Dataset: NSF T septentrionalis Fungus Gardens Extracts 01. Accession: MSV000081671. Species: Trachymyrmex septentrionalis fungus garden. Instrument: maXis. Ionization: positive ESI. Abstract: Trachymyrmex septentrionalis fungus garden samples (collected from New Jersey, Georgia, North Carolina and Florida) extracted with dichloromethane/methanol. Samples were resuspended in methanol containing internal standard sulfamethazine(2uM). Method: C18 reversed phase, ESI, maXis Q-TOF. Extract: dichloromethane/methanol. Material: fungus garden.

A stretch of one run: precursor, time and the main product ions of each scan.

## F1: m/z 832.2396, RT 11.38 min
{"mzs": [355.0704, 299.0612, 356.0688, 239.0937, 415.0370, 359.0291, 225.0400, 281.0496, 285.0093, 373.0818, 429.0870, 829.6153, 221.0840, 357.0674],
 "intensities": [999, 525, 371, 350, 229, 220, 214, 188, 167, 149, 140, 133, 122, 121]}

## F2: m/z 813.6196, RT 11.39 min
{"mzs": [811.6043, 813.6157, 685.4307, 319.2195, 531.3583, 532.3776, 517.3646, 515.3745, 529.3448, 530.3409, 639.4910, 809.5823, 516.3631, 607.4995],
 "intensities": [999, 803, 81, 75, 74, 74, 73, 65, 62, 55, 51, 49, 49, 48]}

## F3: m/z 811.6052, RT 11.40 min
{"mzs": [811.6049, 809.5801, 493.3864, 529.3491, 515.3658, 639.5042, 530.3531, 491.3716, 319.2216, 263.2448, 641.5205, 494.4084, 367.1453, 685.4351],
 "intensities": [999, 129, 95, 86, 77, 58, 50, 42, 35, 34, 32, 30, 30, 30]}

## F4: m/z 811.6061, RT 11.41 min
{"mzs": [811.6054, 529.3502, 319.2241, 639.4964, 493.3883, 515.3732, 809.5811, 531.3719, 263.2386, 749.5862, 293.0652, 530.3514, 508.3973, 615.4943],
 "intensities": [999, 128, 87, 75, 72, 58, 56, 41, 40, 35, 34, 32, 26, 25]}

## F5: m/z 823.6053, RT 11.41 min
{"mzs": [823.6071, 639.5107, 319.2156, 781.5912, 820.6089, 821.6198, 320.2378, 527.3708, 665.5231, 519.3657, 821.5748, 788.6124, 477.3668, 542.3483],
 "intensities": [999, 61, 59, 58, 48, 44, 39, 36, 34, 33, 33, 33, 32, 32]}

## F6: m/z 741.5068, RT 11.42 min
{"mzs": [741.5063, 431.2984, 685.4324, 739.5604, 259.2472, 389.2755, 325.3016, 204.2044, 686.4459, 483.3633, 615.3945, 377.3262, 245.2219, 739.8145],
 "intensities": [999, 74, 66, 49, 47, 46, 45, 42, 42, 41, 41, 37, 36, 35]}

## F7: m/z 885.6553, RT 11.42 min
{"mzs": [885.6536, 609.2679, 610.2721, 827.6098, 883.6688, 608.2528, 883.6144, 639.4189, 607.2552, 823.6013, 805.4898, 435.2443, 550.2612, 463.2726],
 "intensities": [999, 124, 96, 61, 61, 50, 46, 45, 42, 42, 40, 40, 40, 39]}

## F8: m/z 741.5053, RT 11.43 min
{"mzs": [741.5050, 615.3978, 375.3110, 231.1916, 685.4422, 431.2918, 615.4862, 258.2250, 259.2478, 733.9253, 235.1930, 192.0660, 250.1626, 385.2448],
 "intensities": [999, 47, 44, 36, 32, 28, 27, 26, 25, 24, 23, 20, 20, 20]}

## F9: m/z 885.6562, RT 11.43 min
{"mzs": [885.6552, 531.3721, 823.6122, 593.2630, 550.2690, 607.2563, 296.9789, 572.3275, 513.2885, 695.5488, 227.1973, 307.2746, 545.4025, 592.2659],
 "intensities": [999, 162, 111, 100, 96, 88, 77, 77, 76, 76, 74, 73, 73, 71]}

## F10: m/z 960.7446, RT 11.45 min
{"mzs": [725.5010, 837.5837, 615.4963, 685.4612, 613.4810, 829.5763, 957.7303, 797.5872, 958.7053, 597.4849, 629.4745, 507.3603, 827.5715, 819.5680],
 "intensities": [999, 986, 792, 662, 485, 445, 440, 436, 436, 397, 371, 350, 347, 326]}

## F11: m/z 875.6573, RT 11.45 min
{"mzs": [875.6580, 873.6423, 871.6913, 217.1036, 320.2318, 423.1976, 761.5081, 314.0884, 380.1697, 553.2797, 173.1596, 649.4842, 817.6229, 872.7311],
 "intensities": [999, 195, 79, 57, 53, 47, 47, 46, 46, 44, 44, 44, 43, 41]}

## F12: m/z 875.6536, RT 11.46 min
{"mzs": [875.6573, 873.6374, 355.0664, 369.1536, 649.4714, 217.1056, 742.5012, 296.0782, 596.2574, 745.5189, 763.5410, 299.0587, 207.1458, 597.2720],
 "intensities": [999, 259, 109, 55, 43, 42, 42, 41, 40, 40, 39, 37, 36, 36]}

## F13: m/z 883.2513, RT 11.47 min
{"mzs": [795.6006, 217.1009, 607.2635, 609.2673, 379.2119, 824.6099, 604.4002, 243.2098, 339.3021, 382.2260, 424.1183, 579.2686, 655.4425, 558.2810],
 "intensities": [999, 963, 932, 762, 530, 530, 525, 505, 474, 474, 469, 469, 458, 448]}

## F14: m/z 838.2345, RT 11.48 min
{"mzs": [355.0698, 357.0678, 356.0710, 301.0629, 299.0608, 300.0627, 241.0922, 358.0652, 281.0487, 239.0932, 417.0345, 360.0248, 225.0433, 361.0281],
 "intensities": [999, 858, 709, 672, 530, 435, 380, 340, 315, 311, 261, 259, 254, 252]}

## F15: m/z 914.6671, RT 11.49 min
{"mzs": [914.6689, 557.2244, 912.6547, 635.2879, 575.2628, 633.2311, 311.1152, 190.0999, 261.2175, 477.3542, 911.6074, 558.2196, 317.1496, 492.4232],
 "intensities": [999, 135, 133, 87, 66, 66, 63, 62, 61, 60, 59, 56, 49, 48]}

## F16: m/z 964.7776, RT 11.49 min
{"mzs": [837.5818, 615.4971, 839.6044, 838.5956, 725.5171, 879.6154, 599.4952, 880.6271, 949.7146, 727.5257, 335.2188, 279.2346, 390.1562, 616.4988],
 "intensities": [999, 623, 335, 301, 241, 224, 211, 190, 186, 178, 175, 169, 165, 163]}

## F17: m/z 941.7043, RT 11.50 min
{"mzs": [941.7088, 853.6100, 923.6951, 854.6124, 851.5960, 924.7051, 811.5964, 835.5975, 812.6456, 825.6158, 641.2814, 685.4512, 766.5346, 781.5429],
 "intensities": [999, 649, 450, 300, 282, 231, 201, 188, 171, 157, 150, 149, 122, 119]}

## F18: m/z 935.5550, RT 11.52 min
{"mzs": [935.5473, 638.2781, 579.2592, 534.2624, 503.2411, 639.2697, 917.5525, 931.7147, 918.5333, 465.2449, 355.0686, 607.2551, 931.6505, 467.3730],
 "intensities": [999, 441, 337, 291, 189, 168, 155, 151, 150, 147, 142, 138, 136, 106]}

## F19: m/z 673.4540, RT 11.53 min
{"mzs": [615.4999, 616.5023, 617.5257, 227.0394, 254.1844, 671.6208, 360.2932, 268.2644, 363.1901, 503.3567, 670.7471, 671.4790, 321.1601, 612.4150],
 "intensities": [999, 380, 199, 154, 151, 140, 136, 122, 122, 120, 117, 104, 102, 99]}

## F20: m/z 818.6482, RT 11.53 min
{"mzs": [818.6472, 662.5408, 706.5241, 707.5292, 550.4124, 815.5929, 663.5322, 392.2769, 615.4971, 660.5115, 551.4233, 816.6348, 467.2852, 548.3877],
 "intensities": [999, 244, 229, 157, 89, 83, 77, 74, 73, 73, 68, 68, 64, 59]}

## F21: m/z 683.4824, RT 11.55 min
{"mzs": [615.4948, 551.3301, 616.4931, 552.3337, 607.3894, 282.2758, 608.3926, 495.2606, 252.2746, 264.2634, 265.2526, 496.2720, 511.3286, 553.3323],
 "intensities": [999, 414, 309, 272, 266, 236, 207, 198, 174, 162, 155, 139, 115, 112]}

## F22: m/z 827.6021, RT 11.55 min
{"mzs": [477.3217, 355.0680, 782.5901, 225.0423, 299.0586, 825.5861, 781.5970, 478.3206, 415.0403, 239.0909, 669.5113, 824.5997, 531.3735, 359.0254],
 "intensities": [999, 812, 394, 351, 320, 315, 291, 282, 269, 235, 230, 229, 209, 204]}

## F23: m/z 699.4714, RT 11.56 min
{"mzs": [641.5127, 642.5082, 643.5341, 696.5497, 331.2442, 319.2589, 408.3088, 356.0850, 355.0752, 379.0645, 645.5028, 696.6282, 325.2114, 223.1269],
 "intensities": [999, 267, 158, 150, 145, 128, 119, 114, 110, 110, 110, 108, 105, 99]}

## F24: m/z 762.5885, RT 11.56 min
{"mzs": [762.5843, 706.6305, 606.4689, 650.4512, 641.5057, 494.3410, 651.4846, 642.5154, 262.1525, 759.6107, 604.4677, 651.4395, 394.2499, 601.5276],
 "intensities": [999, 253, 176, 167, 163, 158, 150, 101, 82, 77, 74, 74, 72, 72]}

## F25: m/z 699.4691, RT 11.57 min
{"mzs": [641.5096, 642.5176, 296.1938, 239.0975, 201.1595, 285.0047, 303.0162, 355.0682, 189.1614, 207.1145, 409.3053, 261.2161, 260.2386, 235.2033],
 "intensities": [999, 403, 103, 97, 94, 92, 90, 84, 77, 77, 76, 72, 70, 67]}

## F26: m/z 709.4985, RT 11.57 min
{"mzs": [641.5076, 642.5140, 643.5171, 706.6271, 707.6376, 295.1593, 325.2178, 327.2175, 333.2122],
 "intensities": [999, 435, 215, 90, 56, 37, 37, 36, 31]}

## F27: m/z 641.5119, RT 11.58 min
{"mzs": [641.5070, 327.2324, 529.4947, 381.0173, 388.2844, 450.1978],
 "intensities": [999, 129, 89, 59, 59, 46]}

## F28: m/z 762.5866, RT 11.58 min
{"mzs": [762.5893, 650.4621, 706.6274, 606.4622, 336.2191, 604.4515, 707.6454, 642.5365, 641.5059, 382.2286, 651.4705, 642.5012, 337.2176, 492.3512],
 "intensities": [999, 327, 268, 214, 212, 126, 108, 96, 95, 87, 76, 71, 58, 58]}

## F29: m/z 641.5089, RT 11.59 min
{"mzs": [641.5075, 260.1764, 639.5677, 327.2346, 421.1879, 235.0941, 385.2520, 638.6445, 245.1145, 541.4565, 524.4833, 381.2738, 632.7737],
 "intensities": [999, 112, 84, 74, 73, 72, 72, 66, 63, 60, 54, 50, 35]}

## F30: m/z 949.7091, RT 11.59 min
{"mzs": [861.6201, 862.6218, 949.7086, 947.7025, 931.7010, 932.7032, 797.5845, 809.5810, 585.3751, 669.4696, 820.6245, 933.7116, 863.6361, 617.4009],
 "intensities": [999, 749, 745, 515, 484, 407, 235, 231, 198, 159, 155, 154, 143, 138]}

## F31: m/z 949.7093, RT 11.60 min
{"mzs": [949.7083, 861.6190, 862.6221, 947.6771, 931.7085, 820.6146, 863.6218, 780.5902, 809.5804, 932.6976, 637.4742, 819.6116, 779.5796, 837.6058],
 "intensities": [999, 870, 467, 389, 349, 322, 313, 301, 294, 283, 245, 221, 204, 196]}

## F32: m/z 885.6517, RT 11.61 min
{"mzs": [885.6550, 591.2544, 592.2768, 609.2660, 593.2897, 608.2575, 397.2157, 607.2755, 425.3729, 408.2177, 707.6241, 720.6032, 883.6598, 716.5276],
 "intensities": [999, 188, 122, 74, 67, 66, 59, 59, 55, 50, 48, 47, 47, 45]}

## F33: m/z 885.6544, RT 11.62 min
{"mzs": [885.6469, 591.2598, 609.2694, 608.2611, 607.2520, 869.5461, 593.2640, 759.5533, 592.2571, 819.6117, 663.4161, 577.4163, 613.4678, 531.2448],
 "intensities": [999, 228, 203, 88, 84, 82, 80, 61, 51, 50, 45, 44, 44, 43]}

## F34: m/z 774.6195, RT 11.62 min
{"mzs": [706.6375, 707.6474, 641.5128, 774.6208, 234.1756, 642.5286, 221.1225, 708.6237, 207.1006, 772.5748, 720.6141, 377.2262, 365.2240, 771.5187],
 "intensities": [999, 555, 237, 156, 150, 149, 147, 135, 127, 114, 113, 109, 104, 104]}

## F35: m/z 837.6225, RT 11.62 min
{"mzs": [837.6174, 356.0665, 706.6428, 523.4103, 239.0918, 343.0016, 557.4996, 522.4119, 222.0827, 357.0685, 484.3349, 221.0808, 299.0619, 835.5634],
 "intensities": [999, 317, 280, 235, 198, 170, 169, 155, 142, 140, 140, 135, 129, 126]}

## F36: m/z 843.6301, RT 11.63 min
{"mzs": [843.6325, 841.6218, 706.6333, 713.4879, 616.5029, 714.4905, 613.4928, 592.4025, 664.6258, 689.4797, 225.1214, 508.3918, 703.1188, 665.6349],
 "intensities": [999, 420, 325, 198, 165, 150, 147, 144, 142, 139, 133, 131, 124, 122]}

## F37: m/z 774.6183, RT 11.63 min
{"mzs": [706.6300, 707.6225, 355.0684, 359.0266, 772.6004, 293.2169, 615.4959, 713.4677, 356.0677, 433.0632, 759.6326, 341.0244, 728.6089, 302.0539],
 "intensities": [999, 506, 245, 222, 187, 163, 145, 134, 133, 131, 122, 118, 118, 117]}

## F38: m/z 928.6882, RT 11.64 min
{"mzs": [928.6828, 871.6259, 926.6684, 925.6948, 801.5645, 797.5831, 800.5769, 831.5723, 867.6649, 558.2429, 687.4954, 799.5518, 671.4689, 322.1146],
 "intensities": [999, 152, 152, 147, 114, 99, 94, 93, 92, 88, 81, 80, 80, 76]}

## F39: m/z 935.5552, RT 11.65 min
{"mzs": [693.2876, 503.2463, 935.5446, 504.2468, 932.7031, 694.3038, 933.6993, 607.2679, 866.6743, 625.2552, 675.2766, 931.6365, 575.4059, 506.2765],
 "intensities": [999, 916, 680, 342, 290, 182, 173, 143, 141, 123, 123, 120, 113, 112]}

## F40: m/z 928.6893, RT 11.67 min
{"mzs": [928.6868, 926.6689, 521.2524, 311.0729, 871.6832, 438.8821, 925.6843, 313.0893, 203.1352, 781.5569, 799.5661, 543.2427, 925.7267, 604.6575],
 "intensities": [999, 286, 129, 100, 86, 74, 74, 69, 68, 68, 66, 64, 62, 57]}

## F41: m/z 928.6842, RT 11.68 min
{"mzs": [928.6824, 926.6669, 925.7075, 362.1619, 629.4495, 375.3528, 312.0746, 651.2786, 924.0036, 614.4891, 869.6476, 871.6245, 647.2361, 347.2236],
 "intensities": [999, 152, 99, 85, 80, 79, 75, 75, 68, 62, 59, 58, 57, 48]}

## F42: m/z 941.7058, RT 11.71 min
{"mzs": [941.7076, 699.2799, 814.5858, 700.2806, 813.5831, 537.2264, 576.3650, 615.5035, 812.6029, 673.2760, 643.4570, 698.2772, 231.1257, 923.5414],
 "intensities": [999, 673, 363, 331, 260, 178, 134, 128, 128, 125, 119, 119, 116, 114]}

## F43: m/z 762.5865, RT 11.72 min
{"mzs": [762.5866, 650.4614, 606.4729, 651.4666, 494.3450, 605.4632, 433.3055, 493.3613, 607.4631, 352.1453, 374.2733, 653.4610, 760.5551, 641.5040],
 "intensities": [999, 263, 151, 122, 52, 43, 42, 36, 33, 30, 27, 26, 25, 25]}

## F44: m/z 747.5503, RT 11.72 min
{"mzs": [617.4138, 433.3050, 434.3088, 618.4196, 745.5259, 747.5589, 744.5182, 743.5333, 379.3211, 505.3429, 185.1259, 406.3126, 689.5560, 253.0493],
 "intensities": [999, 937, 278, 275, 240, 212, 176, 138, 120, 112, 99, 97, 95, 94]}

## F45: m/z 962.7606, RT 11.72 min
{"mzs": [879.6330, 597.4925, 599.4932, 959.7227, 491.3697, 506.3728, 949.7137, 959.6498, 261.2245, 725.5009, 960.7234, 353.1598, 834.5889, 839.6071],
 "intensities": [999, 402, 362, 308, 289, 289, 287, 263, 238, 236, 206, 203, 203, 199]}

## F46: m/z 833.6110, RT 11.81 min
{"mzs": [833.6105, 831.6000, 285.0970, 267.0887, 773.5916, 774.5966, 268.0861, 661.4642, 357.0805, 721.4901, 391.2777, 719.4606, 239.0958, 317.2481],
 "intensities": [999, 191, 182, 121, 79, 59, 53, 42, 40, 40, 34, 28, 27, 27]}

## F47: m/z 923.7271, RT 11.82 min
{"mzs": [922.0093, 362.1630, 380.1674, 907.5264, 683.2829, 920.5621, 363.1638, 684.2915, 597.2473, 920.6590, 921.6497, 317.1577, 290.1731, 919.6263],
 "intensities": [999, 252, 250, 126, 116, 81, 57, 56, 56, 54, 53, 45, 44, 44]}

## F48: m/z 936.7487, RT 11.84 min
{"mzs": [933.6697, 701.4963, 934.6594, 835.6100, 853.6118, 923.6974, 595.4628, 766.5394, 541.3917, 811.6119, 807.6306, 467.3614, 667.4434, 727.5050],
 "intensities": [999, 641, 602, 592, 538, 366, 213, 207, 195, 189, 185, 184, 184, 184]}

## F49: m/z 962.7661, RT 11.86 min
{"mzs": [879.6286, 725.4896, 839.6006, 877.7247, 727.5157, 339.2843, 861.6100, 597.4948, 878.7313, 791.5439, 599.5000, 949.7072, 837.5934, 739.5118],
 "intensities": [999, 829, 637, 451, 421, 313, 308, 278, 270, 266, 261, 259, 257, 245]}

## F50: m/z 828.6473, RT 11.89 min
{"mzs": [267.0859, 285.0956, 265.0708, 249.0753, 825.6165, 826.5945, 754.6003, 617.5161, 193.0870, 228.1909, 491.4120, 204.1811, 507.3736, 649.4755],
 "intensities": [999, 869, 736, 370, 331, 222, 200, 193, 166, 161, 161, 158, 155, 155]}

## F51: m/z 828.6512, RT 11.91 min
{"mzs": [285.0986, 267.0852, 629.4784, 249.0748, 826.6290, 268.0871, 286.1024, 265.0703, 700.4773, 247.1461, 177.0896, 419.3215, 223.0938, 487.3733],
 "intensities": [999, 920, 553, 550, 456, 400, 293, 285, 283, 270, 265, 262, 260, 260]}

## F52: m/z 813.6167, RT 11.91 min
{"mzs": [813.6199, 811.5960, 752.6604, 641.5015, 329.2589, 267.0815, 611.4582, 169.9925, 323.1477, 463.2934, 792.6724, 399.2745, 753.4683, 694.4390],
 "intensities": [999, 400, 221, 218, 179, 157, 133, 129, 127, 126, 124, 123, 123, 118]}

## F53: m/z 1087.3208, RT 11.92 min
{"mzs": [355.0690, 237.0786, 429.0884, 299.0602, 356.0701, 371.1006, 359.0293, 445.1165, 357.0676, 430.0880, 372.1009, 300.0619, 239.0922, 281.0502],
 "intensities": [999, 522, 503, 346, 329, 321, 316, 287, 260, 246, 203, 161, 143, 139]}

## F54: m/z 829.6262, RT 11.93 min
{"mzs": [267.0834, 629.4645, 285.0988, 221.0806, 826.6254, 827.5947, 325.2396, 631.4702, 286.1065, 829.6375, 300.0656, 247.2447, 825.6171, 286.1327],
 "intensities": [999, 488, 440, 389, 350, 349, 233, 190, 185, 185, 140, 132, 130, 127]}

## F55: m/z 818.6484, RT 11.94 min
{"mzs": [818.6496, 706.5208, 707.5294, 815.6379, 576.3934, 594.4031, 548.3903, 663.5339, 662.5336, 530.3946, 418.2582, 550.4111, 306.1262, 419.2572],
 "intensities": [999, 167, 87, 67, 37, 33, 30, 30, 29, 23, 21, 19, 18, 18]}

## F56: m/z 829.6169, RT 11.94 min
{"mzs": [629.4703, 827.5928, 267.0891, 285.0988, 829.6058, 826.6425, 249.0744, 630.4796, 311.2887, 783.6085, 397.2484, 699.4793, 773.6238, 397.2303],
 "intensities": [999, 535, 497, 465, 416, 371, 364, 326, 273, 258, 237, 222, 215, 192]}

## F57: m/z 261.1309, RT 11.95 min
{"mzs": [261.1334, 176.8533, 186.0449, 176.1272, 249.9162, 199.0581, 174.0900, 238.8792, 259.1222],
 "intensities": [999, 101, 99, 79, 79, 76, 64, 46, 35]}

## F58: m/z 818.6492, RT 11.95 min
{"mzs": [818.6515, 706.5287, 707.5286, 816.6451, 306.1390, 464.2628, 530.3859, 815.6104, 465.2655, 660.5198, 576.3956, 662.5264, 540.3760, 400.2462],
 "intensities": [999, 209, 80, 41, 38, 36, 34, 33, 31, 29, 25, 24, 23, 22]}

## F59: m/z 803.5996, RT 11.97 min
{"mzs": [603.4587, 801.6138, 325.2424, 377.2646, 501.3526, 615.4355, 803.5931, 389.2357, 560.3630, 517.3415, 573.3693, 604.4599, 601.5279, 561.3632],
 "intensities": [999, 535, 388, 368, 365, 329, 313, 285, 272, 258, 256, 227, 225, 203]}

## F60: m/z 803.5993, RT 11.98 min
{"mzs": [603.4617, 801.5863, 757.5894, 604.4670, 389.2335, 205.1933, 587.3890, 503.3729, 605.4523, 461.3657, 319.2411, 501.3489, 525.3493, 573.3936],
 "intensities": [999, 921, 552, 497, 466, 353, 350, 343, 320, 310, 268, 268, 260, 249]}

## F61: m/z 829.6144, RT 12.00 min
{"mzs": [629.4769, 827.5941, 325.2358, 783.6180, 829.6066, 487.3728, 599.3828, 389.2284, 699.4729, 545.3454, 630.4786, 419.3115, 811.6262, 586.3726],
 "intensities": [999, 478, 381, 351, 326, 318, 278, 238, 224, 214, 209, 208, 190, 178]}

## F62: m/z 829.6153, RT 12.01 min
{"mzs": [629.4727, 827.6013, 586.3879, 347.2198, 630.4788, 784.6140, 377.1542, 319.2250, 487.3732, 783.6148, 599.3869, 587.4197, 488.3705, 325.2350],
 "intensities": [999, 750, 370, 368, 358, 303, 284, 248, 241, 236, 230, 226, 225, 204]}

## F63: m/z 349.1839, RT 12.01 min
{"mzs": [349.1826, 347.1664, 291.2552, 225.1384],
 "intensities": [999, 141, 55, 48]}

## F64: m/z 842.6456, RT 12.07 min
{"mzs": [842.6500, 840.6371, 840.5064, 839.4905, 613.4778, 734.5314, 614.4936, 730.5108, 731.5219, 664.6030, 617.5028, 229.0813, 246.1473, 212.9809],
 "intensities": [999, 160, 78, 71, 38, 38, 38, 37, 34, 28, 22, 20, 20, 20]}

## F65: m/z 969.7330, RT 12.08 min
{"mzs": [969.7352, 839.5985, 727.5050, 840.6076, 797.5892, 728.5082, 967.7094, 710.5148, 841.6153, 951.7273, 798.5889, 881.6506, 714.5068, 842.6181],
 "intensities": [999, 324, 304, 187, 149, 123, 104, 101, 100, 100, 88, 82, 81, 81]}

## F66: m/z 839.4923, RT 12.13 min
{"mzs": [839.4961, 226.9517, 362.9249, 613.4768, 575.5059, 430.9172, 615.4865, 274.9723, 216.9218, 353.2694, 565.7178, 432.9926, 376.1574, 462.8815],
 "intensities": [999, 889, 577, 520, 197, 177, 112, 96, 94, 94, 93, 91, 86, 85]}

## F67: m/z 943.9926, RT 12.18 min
{"mzs": [943.9977, 682.6209, 898.9747, 791.6960, 337.1745, 743.8698, 378.7637, 325.1059, 469.3196, 644.4297, 861.0469, 397.1155, 941.3380, 719.4153],
 "intensities": [999, 206, 154, 137, 136, 136, 128, 125, 122, 121, 118, 113, 110, 104]}

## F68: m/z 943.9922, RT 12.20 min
{"mzs": [943.9934, 220.9277, 550.4974, 776.4558, 555.8104, 801.5546, 362.9330, 812.7086, 601.5217, 473.5654, 514.9764, 296.8633, 749.3263, 750.7325],
 "intensities": [999, 122, 115, 102, 99, 97, 94, 91, 89, 86, 86, 84, 84, 81]}

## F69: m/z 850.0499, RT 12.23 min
{"mzs": [807.9986, 809.0067, 214.9139, 584.6005, 523.4717, 325.1299, 850.0569, 467.1585, 299.8728, 571.0663, 623.6067, 368.4144, 660.0389, 622.5865],
 "intensities": [999, 242, 111, 100, 98, 79, 74, 73, 73, 71, 69, 67, 67, 65]}

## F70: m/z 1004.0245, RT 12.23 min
{"mzs": [943.9949, 837.7123, 596.5636, 757.7031, 721.8912, 813.1939, 477.6531, 790.7382, 946.0231, 879.7686, 995.2103, 518.2419, 776.4890, 848.9788],
 "intensities": [999, 225, 216, 204, 197, 197, 191, 189, 189, 185, 176, 174, 174, 174]}

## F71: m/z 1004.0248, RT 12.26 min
{"mzs": [943.9912, 214.9182, 925.0657, 673.8503, 923.3307, 176.1539, 784.7852, 650.7471, 230.8935, 699.3494, 793.0331, 833.5366, 483.2807, 598.8403],
 "intensities": [999, 223, 185, 169, 169, 168, 153, 151, 150, 133, 132, 132, 129, 125]}

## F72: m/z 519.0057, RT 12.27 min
{"mzs": [395.4867, 442.4826, 451.4915, 433.4873, 489.4766, 404.4786, 214.9174, 410.2648, 401.6981, 460.4823, 498.4778, 399.0884, 488.9948, 508.5013],
 "intensities": [999, 956, 601, 574, 496, 406, 402, 402, 347, 347, 347, 343, 332, 328]}

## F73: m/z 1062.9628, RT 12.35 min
{"mzs": [1039.9487, 995.9514, 1021.9288, 977.9471, 1040.9380, 1022.9399, 922.0222, 1030.6626, 978.9370, 671.9161, 869.0908, 1005.9810, 1034.9065, 1022.0592],
 "intensities": [999, 540, 518, 465, 326, 244, 208, 201, 192, 172, 162, 161, 155, 148]}

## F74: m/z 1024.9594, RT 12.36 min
{"mzs": [1001.9494, 1003.9344, 983.9272, 1002.9409, 1005.9887, 985.9212, 1004.9401, 943.9902, 1011.9089, 813.1284, 375.1510, 1012.9254, 922.0041, 923.0087],
 "intensities": [999, 660, 524, 355, 251, 240, 215, 189, 163, 152, 141, 140, 136, 127]}

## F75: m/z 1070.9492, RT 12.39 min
{"mzs": [1011.9054, 1047.9230, 1029.9073, 922.0139, 1013.9084, 945.0039, 1031.9403, 1049.9222, 1012.9576, 1014.9053, 338.8969, 324.9143, 892.0634, 487.2549],
 "intensities": [999, 720, 570, 409, 244, 234, 229, 214, 206, 185, 175, 168, 163, 158]}

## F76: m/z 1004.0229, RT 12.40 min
{"mzs": [943.9936, 945.0015, 983.9254, 922.0139, 924.1857, 425.2722, 771.4224, 804.0765, 635.9148, 428.2661, 984.9515, 787.3580, 292.0463, 465.2040],
 "intensities": [999, 203, 159, 127, 115, 110, 108, 88, 86, 80, 72, 71, 70, 65]}

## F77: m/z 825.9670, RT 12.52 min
{"mzs": [825.9742, 822.0193, 693.9478, 467.7292, 786.9464, 674.9584, 583.9312, 609.5956, 694.0062, 648.2623, 636.6957, 706.7125, 518.7531, 704.6053],
 "intensities": [999, 166, 149, 148, 130, 126, 121, 121, 111, 107, 105, 104, 98, 96]}

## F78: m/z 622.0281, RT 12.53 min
{"mzs": [622.0303, 414.3699, 558.0054, 435.2155, 289.1029, 340.8470, 348.9828, 451.4909, 540.0096, 424.4756, 270.8797, 316.8572, 434.7584, 270.0003],
 "intensities": [999, 171, 166, 159, 154, 153, 146, 146, 134, 129, 125, 118, 111, 106]}

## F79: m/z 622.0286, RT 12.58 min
{"mzs": [622.0240, 540.0078, 420.8102, 297.1072, 265.9465, 393.4763, 413.8044, 458.2166, 390.7747, 485.7002, 608.8722, 477.9754, 475.9809, 352.0261],
 "intensities": [999, 433, 162, 160, 113, 111, 110, 108, 104, 102, 102, 99, 80, 78]}

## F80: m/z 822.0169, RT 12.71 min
{"mzs": [822.0071, 530.7813, 617.1567, 664.9755, 586.7076, 685.0186, 400.1079, 677.6154, 481.0151, 654.6007, 565.9282, 679.8589, 422.7765, 437.4230],
 "intensities": [999, 370, 264, 260, 249, 245, 241, 222, 219, 211, 207, 207, 189, 177]}

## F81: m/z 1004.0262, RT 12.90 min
{"mzs": [943.9921, 945.0117, 391.8965, 589.8536, 358.9441, 500.9821, 711.7952, 921.9188, 342.7802, 946.9274, 806.9071, 489.3249, 656.8685, 455.4028],
 "intensities": [999, 164, 134, 130, 110, 108, 108, 105, 103, 101, 100, 88, 87, 83]}

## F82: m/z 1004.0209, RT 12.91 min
{"mzs": [943.9933, 944.9985, 922.0073, 946.0239, 403.4120, 896.9739, 489.5009, 945.2922, 639.5895, 789.9923, 828.0598, 917.9161, 502.8960, 492.8314],
 "intensities": [999, 268, 165, 161, 131, 86, 85, 85, 84, 68, 66, 66, 53, 52]}

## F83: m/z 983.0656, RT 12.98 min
{"mzs": [922.0064, 943.9801, 831.5254, 944.0333, 923.0168, 445.9324, 397.8691, 768.3730, 927.2988, 981.1353, 763.5780, 803.7950, 731.5701, 749.8969],
 "intensities": [999, 356, 176, 176, 163, 162, 138, 132, 129, 127, 108, 105, 99, 95]}

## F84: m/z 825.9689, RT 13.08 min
{"mzs": [825.9670, 524.1343, 260.9833, 623.7906, 651.7145, 642.7745, 540.6967, 637.6518, 575.3640, 629.7875, 492.9069, 553.2709, 554.7843, 568.9865],
 "intensities": [999, 187, 119, 99, 88, 86, 84, 84, 83, 83, 76, 74, 72, 71]}

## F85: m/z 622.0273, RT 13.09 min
{"mzs": [622.0276, 540.0009, 307.2415, 526.3818, 275.9393, 331.9549, 525.0015, 541.0139, 558.0078, 516.7759, 455.9801, 461.9999, 391.9654, 346.8404],
 "intensities": [999, 159, 128, 105, 94, 83, 81, 78, 78, 77, 71, 70, 67, 61]}

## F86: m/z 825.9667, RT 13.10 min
{"mzs": [825.9680, 822.0096, 695.9458, 259.1008, 578.8773, 453.9177, 824.0577, 577.9965, 449.9148, 644.7749, 572.4644, 353.1195, 717.7356, 509.7238],
 "intensities": [999, 84, 81, 59, 50, 47, 39, 36, 34, 33, 31, 29, 29, 27]}

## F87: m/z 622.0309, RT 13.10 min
{"mzs": [622.0295, 432.5120, 352.9512, 422.9461, 496.0044, 526.7959, 541.2388, 502.7524, 329.9598, 393.9680, 540.0242, 454.9053, 583.9973],
 "intensities": [999, 175, 137, 128, 128, 123, 106, 94, 89, 89, 84, 82, 46]}

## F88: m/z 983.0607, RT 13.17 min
{"mzs": [922.0084, 923.0109, 460.9798, 700.8627, 945.0303, 616.7993, 693.5803, 762.8409, 359.2422, 825.9761, 664.8404, 282.0497, 603.0129, 647.6370],
 "intensities": [999, 179, 131, 86, 85, 82, 79, 76, 75, 72, 71, 69, 68, 68]}

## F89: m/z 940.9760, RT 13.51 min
{"mzs": [480.4922, 573.4027, 764.6666, 280.8755, 451.4933, 780.8270, 480.6739, 429.0788, 397.4364, 546.8892, 665.2297, 692.7206, 630.7456, 658.7625],
 "intensities": [999, 719, 631, 607, 576, 576, 543, 536, 527, 480, 456, 448, 408, 408]}

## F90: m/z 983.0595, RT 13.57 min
{"mzs": [922.0046, 943.9929, 591.7947, 443.5268, 698.2446, 923.9998, 944.9896, 922.9977, 789.9761, 864.5851, 923.0399, 400.9702, 446.0876, 968.4813],
 "intensities": [999, 433, 116, 115, 107, 107, 107, 102, 92, 90, 90, 85, 84, 81]}

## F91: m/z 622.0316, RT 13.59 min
{"mzs": [622.0314, 539.9991, 416.9685, 515.9340, 311.9372, 375.8544, 335.1827, 241.9130, 474.9373, 345.0507, 459.0700, 326.9379, 558.0452, 477.9828],
 "intensities": [999, 318, 198, 139, 136, 108, 103, 100, 100, 96, 96, 92, 89, 85]}
